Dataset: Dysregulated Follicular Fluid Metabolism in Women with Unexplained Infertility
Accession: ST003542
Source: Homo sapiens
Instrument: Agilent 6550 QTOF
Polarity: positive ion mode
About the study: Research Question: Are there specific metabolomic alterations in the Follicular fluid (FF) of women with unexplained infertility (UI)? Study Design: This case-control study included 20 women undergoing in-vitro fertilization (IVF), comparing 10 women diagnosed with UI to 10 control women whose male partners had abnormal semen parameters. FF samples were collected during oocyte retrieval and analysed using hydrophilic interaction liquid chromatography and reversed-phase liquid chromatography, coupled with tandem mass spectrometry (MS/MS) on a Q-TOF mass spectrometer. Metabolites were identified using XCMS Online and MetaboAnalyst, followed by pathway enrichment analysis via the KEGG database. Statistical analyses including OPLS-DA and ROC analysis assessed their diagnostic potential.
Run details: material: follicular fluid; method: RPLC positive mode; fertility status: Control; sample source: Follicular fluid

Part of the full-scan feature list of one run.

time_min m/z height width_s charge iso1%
1.78 222.0753 2.8e2 16 - -
1.83 218.1526 2.4e3 16 - -
1.83 107.0591 1.5e3 23 - -
1.83 241.1528 1.0e3 14 - -
1.83 233.0620 9.7e2 11 - -
1.83 185.0291 9.1e2 16 - -
1.83 234.1316 8.4e2 14 - -
1.83 176.1259 8.0e2 25 - -
1.83 212.1277 6.2e2 18 - -
1.83 189.9699 6.1e2 46 - -
1.83 253.1125 6.0e2 13 - -
1.83 345.1285 5.7e2 18 - -
1.83 100.1118 5.5e2 13 - -
1.83 219.1110 4.8e2 24 - -
1.83 225.0728 4.2e2 16 - -
1.83 237.1469 3.8e2 13 - -
1.83 226.8908 3.7e2 32 - -
1.88 172.0390 1.0e4 13 1 6
1.88 235.1174 8.6e3 13 1 12
1.88 156.1374 7.4e3 16 1 12
1.88 162.0904 6.4e3 19 - -
1.88 199.1065 5.8e3 16 - -
1.88 151.0854 4.0e3 13 - -
1.88 125.0695 2.3e3 40 - -
1.88 150.0569 2.3e3 13 - -
1.88 137.0684 2.2e3 13 - -
1.88 157.0958 2.1e3 18 - -
1.88 153.1271 1.7e3 46 - -
1.88 198.1218 1.6e3 10 - -
1.88 209.1259 1.5e3 27 - -
1.88 136.9935 1.4e3 11 - -
1.88 189.1251 1.4e3 20 - -
1.88 125.0225 5.2e2 16 - -
1.88 156.9754 5.1e2 87 - -
1.88 237.0340 2.9e2 38 - -
1.91 263.0721 1.4e3 16 - -
1.91 195.0355 5.7e2 59 - -
1.91 259.0592 3.8e2 52 - -
1.91 198.0033 3.5e2 26 - -
1.91 192.0152 2.7e2 23 - -
1.96 208.1529 4.7e3 28 - -
1.96 140.0672 2.8e3 10 - -
1.96 171.1108 1.1e3 49 - -
1.96 130.9957 4.3e2 23 - -
2.00 235.1638 1.9e3 10 - -
2.00 211.1295 1.2e3 37 - -
2.00 196.0626 1.0e3 13 - -
2.04 293.0823 1.9e3 19 - -
2.04 181.1314 1.8e3 14 - -
2.04 207.0787 5.9e2 74 - -
2.04 112.0981 5.2e2 7 - -
2.04 245.2210 4.5e2 14 - -
2.04 310.7559 3.1e2 15 - -
2.08 184.0720 1.8e3 14 - -
2.08 280.0899 1.6e3 11 - -
2.08 218.1730 1.3e3 16 - -
2.08 191.9397 7.7e2 34 - -
2.08 199.1416 4.8e2 18 - -
2.09 129.1014 6.6e3 14 - -
2.09 148.1130 9.1e2 12 - -
2.09 233.0976 8.1e2 21 - -
2.09 185.1636 7.5e2 22 - -
2.09 336.0858 7.2e2 12 - -
2.09 155.0394 5.4e2 21 - -
2.09 201.1578 5.1e2 21 - -
2.09 138.9626 3.8e2 15 - -
2.09 140.1062 3.8e2 11 - -
2.12 197.0045 2.3e3 197 - -
2.12 143.1064 1.9e3 45 - -
2.12 209.1530 1.3e3 43 - -
2.12 346.9951 9.0e2 9 - -
2.12 160.0514 7.0e2 72 - -
2.12 216.1575 5.8e2 16 - -
2.18 155.1154 2.2e3 21 - -
2.18 172.0963 1.5e3 13 - -
2.18 191.0837 9.5e2 31 - -
2.18 143.0689 7.8e2 24 - -
2.18 287.0878 6.6e2 22 - -
2.18 245.1844 5.6e2 31 - -
2.18 224.1276 4.9e2 39 - -
2.18 192.1010 4.9e2 29 - -
2.18 208.9547 4.7e2 84 - -
2.23 124.0406 2.4e3 67 - -
2.23 119.0537 1.2e3 15 - -
2.23 313.1600 9.8e2 19 - -
2.23 144.0471 8.8e2 21 - -
2.23 104.0703 8.4e2 37 - -
2.23 294.1887 7.7e2 25 - -
2.23 172.1320 7.3e2 41 - -
2.23 102.9476 6.3e2 64 - -
2.23 170.0202 6.2e2 23 - -
2.23 216.0661 5.9e2 22 - -
2.23 191.1416 5.6e2 55 - -
2.23 297.1324 5.4e2 58 - -
2.23 115.0385 5.3e2 19 - -
2.23 172.9880 5.0e2 88 - -
2.23 272.1477 4.6e2 15 - -
2.23 299.1473 4.6e2 37 - -
2.23 229.0658 4.6e2 18 - -
2.23 219.1095 3.9e2 10 - -
2.23 219.1366 3.7e2 23 - -
2.26 174.1203 1.7e3 10 - -
2.26 252.1422 1.3e3 65 - -
2.26 210.1124 1.3e3 68 - -
2.26 291.1193 1.2e3 12 - -
2.26 145.0661 1.0e3 64 - -
2.26 123.0428 9.4e2 74 - -
2.26 233.0776 8.4e2 11 - -
2.26 172.0595 7.7e2 27 - -
2.26 202.0478 6.6e2 24 - -
2.26 293.1172 6.6e2 12 - -
2.26 196.0398 6.5e2 13 - -
2.26 282.1370 5.6e2 13 - -
2.26 106.0672 5.4e2 18 - -
2.26 223.0974 5.3e2 11 - -
2.26 129.0531 5.2e2 21 - -
2.26 249.0839 5.0e2 30 - -
2.26 276.1426 4.7e2 18 - -
2.26 101.1062 4.7e2 14 - -
2.26 202.9990 4.6e2 24 - -
2.26 249.0538 4.5e2 24 - -
2.26 295.1139 4.3e2 20 - -
2.26 220.0947 4.3e2 19 - -
2.26 314.1615 4.0e2 10 - -
2.28 271.1673 5.6e3 46 1 22
2.28 183.0988 4.6e3 21 - -
2.28 163.0376 2.3e3 25 - -
2.28 258.1312 1.7e3 15 - -
2.28 235.0699 1.7e3 19 - -
2.28 323.0927 1.6e3 21 - -
2.28 167.0778 1.4e3 24 - -
2.28 140.0551 1.1e3 49 - -
2.28 102.0545 1.1e3 21 - -
2.28 158.0810 1.0e3 28 - -
2.28 227.1318 1.0e3 65 - -
2.28 213.1119 8.9e2 24 - -
2.28 298.0945 8.7e2 42 - -
2.28 150.0750 7.6e2 24 - -
2.28 178.0864 7.2e2 24 - -
2.28 283.1323 6.1e2 26 - -
2.28 134.1160 5.6e2 17 - -
2.28 150.0256 5.1e2 62 - -
2.28 238.0709 5.0e2 17 - -
2.28 922.0030 5.0e2 62 - -
2.28 227.0807 4.8e2 44 - -
2.28 269.0924 4.3e2 15 - -
2.28 206.1373 3.6e2 21 - -
2.28 211.0209 3.5e2 7 - -
2.30 171.0617 4.4e3 23 - -
2.30 153.0893 3.4e3 15 - -
2.30 132.0770 2.6e3 38 - -
2.30 157.0841 2.3e3 28 - -
2.30 215.1244 2.0e3 28 - -
2.30 157.0643 1.9e3 47 - -
2.30 271.1135 1.5e3 21 - -
2.30 108.0670 1.5e3 62 - -
2.30 101.0591 1.2e3 67 - -
2.30 181.1218 1.1e3 33 - -
2.30 193.0960 1.1e3 15 - -
2.30 236.0702 9.7e2 12 - -
2.30 290.1585 9.7e2 22 - -
2.30 267.1196 8.7e2 65 - -
2.30 237.0663 7.5e2 18 - -
2.30 213.0716 6.6e2 21 - -
2.30 240.1228 5.3e2 35 - -
2.30 251.1246 5.2e2 37 - -
2.30 137.0231 5.1e2 69 - -
2.30 206.9850 5.0e2 77 - -
2.30 337.1258 4.9e2 31 - -
2.30 206.0973 4.6e2 17 - -
2.30 145.0343 4.5e2 22 - -
2.30 230.1011 4.4e2 18 - -
2.30 125.0220 4.4e2 20 - -
2.30 134.8858 4.2e2 12 - -
2.30 273.1778 3.7e2 44 - -
2.35 183.1100 5.8e3 20 - -
2.35 247.1072 4.3e3 39 1 22
2.35 166.0711 3.1e3 26 - -
2.35 110.0695 2.9e3 18 - -
2.35 154.0857 2.2e3 12 - -
2.35 170.0809 1.9e3 24 - -
2.35 234.0737 1.7e3 19 - -
2.35 143.9998 1.1e3 19 - -
2.35 112.0809 9.5e2 22 - -
2.35 325.2902 9.1e2 76 - -
2.35 198.0543 8.5e2 12 - -
2.35 413.2634 8.4e2 31 - -
2.35 180.0665 8.0e2 84 - -
2.35 203.0797 7.6e2 17 - -
2.35 212.0932 7.5e2 45 - -
2.35 265.1076 7.2e2 61 - -
2.35 207.0997 7.1e2 18 - -
2.35 392.2848 7.1e2 74 - -
2.35 175.0169 6.2e2 15 - -
2.35 224.0904 5.8e2 66 - -
2.35 407.1079 5.4e2 61 - -
2.35 173.1633 4.7e2 24 - -
2.35 249.1468 4.5e2 19 - -
2.35 217.1544 3.4e2 18 - -
2.39 142.0855 4.9e3 27 - -
